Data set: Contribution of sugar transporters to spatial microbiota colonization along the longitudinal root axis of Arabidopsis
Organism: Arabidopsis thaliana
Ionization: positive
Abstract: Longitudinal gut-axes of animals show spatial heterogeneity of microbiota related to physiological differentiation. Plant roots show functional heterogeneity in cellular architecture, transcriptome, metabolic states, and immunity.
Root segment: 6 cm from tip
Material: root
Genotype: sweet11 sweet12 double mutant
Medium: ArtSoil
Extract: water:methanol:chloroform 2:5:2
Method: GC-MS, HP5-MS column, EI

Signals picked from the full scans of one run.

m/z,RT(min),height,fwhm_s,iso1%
414.2,17.12,3.8e4,2,37
333.1,17.20,1.1e4,2,-
221.1,17.29,1.1e4,2,25
281.0,17.29,9.6e3,2,-
429.1,17.29,1.5e4,2,40
355.1,17.29,1.4e4,2,37
117.0,17.39,7.3e3,2,-
299.1,17.92,9.4e3,2,28
387.1,17.92,9.0e3,2,39
281.0,18.24,2.1e4,2,27
221.1,18.24,2.1e4,2,21
355.1,18.24,2.0e4,2,31
429.1,18.24,1.7e4,2,39
503.1,18.24,7.7e3,2,51
318.1,18.55,7.4e3,2,-
204.1,19.01,1.4e4,2,-
217.1,19.04,7.5e3,2,-
361.2,19.11,8.0e3,2,30
73.1,19.13,3.3e4,3,12
221.1,19.13,3.2e4,2,21
295.1,19.13,1.0e4,2,29
355.1,19.13,4.1e4,2,36
281.0,19.13,3.4e4,2,28
429.1,19.13,2.0e4,2,-
503.2,19.13,9.7e3,2,-
430.1,19.13,9.2e3,2,-
341.0,19.13,8.7e3,2,33
371.3,19.34,9.2e3,2,31
186.1,19.51,7.2e3,2,22
229.1,19.96,8.1e3,2,-
157.0,19.96,8.0e3,2,15
361.2,19.96,3.7e5,2,33
73.1,19.96,1.4e5,2,9
217.1,19.96,1.3e5,2,24
437.2,19.96,5.8e4,2,38
271.1,19.96,5.0e4,2,26
169.1,19.96,4.1e4,2,16
103.0,19.96,3.5e4,2,11
129.0,19.96,3.0e4,2,17
243.1,19.96,2.8e4,2,25
191.1,19.96,2.3e4,2,22
451.2,19.96,2.3e4,2,42
319.1,19.96,2.2e4,2,-
205.1,19.96,1.3e4,2,-
133.0,19.96,1.3e4,2,-
230.1,19.96,1.1e4,2,-
117.0,19.96,1.0e4,2,14
189.0,19.96,1.0e4,2,-
320.1,19.96,8.6e3,2,-
267.0,19.96,7.3e3,2,27
355.1,19.96,5.8e4,2,36
221.1,19.96,5.2e4,2,24
429.1,19.96,4.6e4,2,43
281.0,19.96,4.2e4,2,30
204.1,19.96,1.8e4,2,-
295.1,19.96,1.7e4,2,30
341.0,19.96,1.3e4,2,33
331.1,19.96,1.2e4,2,-
503.1,19.96,1.0e4,2,51
257.1,19.96,8.7e3,2,25
369.1,19.96,7.4e3,2,-
239.2,20.02,1.1e4,2,24
239.2,20.11,1.5e4,2,19
201.1,20.11,8.0e3,2,17
71.1,20.57,7.8e3,2,-
185.1,20.58,3.4e4,2,12
112.1,20.58,9.7e3,2,-
70.1,20.58,9.3e3,2,-
204.1,20.67,1.0e4,2,-
361.2,20.67,8.2e3,2,30
341.0,20.74,1.3e4,2,-
355.1,20.74,5.6e4,2,35
221.1,20.74,5.4e4,2,25
281.0,20.74,4.9e4,2,27
429.1,20.74,4.6e4,2,40
73.1,20.74,4.5e4,2,12
295.1,20.74,1.8e4,2,33
503.2,20.74,1.7e4,2,49
267.0,20.74,8.9e3,2,31
369.1,20.74,8.7e3,2,37
201.1,21.12,9.5e3,2,18
267.2,21.12,1.8e4,2,21
341.2,21.12,7.9e3,2,27
267.2,21.19,2.2e4,3,20
201.1,21.19,1.2e4,3,23
357.3,21.19,9.2e3,2,25
129.1,21.19,7.7e3,3,-
341.3,21.20,1.1e4,2,27
117.0,21.20,8.0e3,3,16
111.1,21.21,8.2e3,3,-
204.1,21.40,1.2e4,2,-
355.1,21.47,5.8e4,2,36
221.1,21.47,5.7e4,2,24
281.0,21.47,5.1e4,2,31
73.1,21.47,4.5e4,2,-
429.1,21.47,4.0e4,2,43
295.1,21.47,2.1e4,2,27
503.1,21.47,1.7e4,2,47
341.0,21.47,1.6e4,2,35
267.0,21.47,9.8e3,2,29
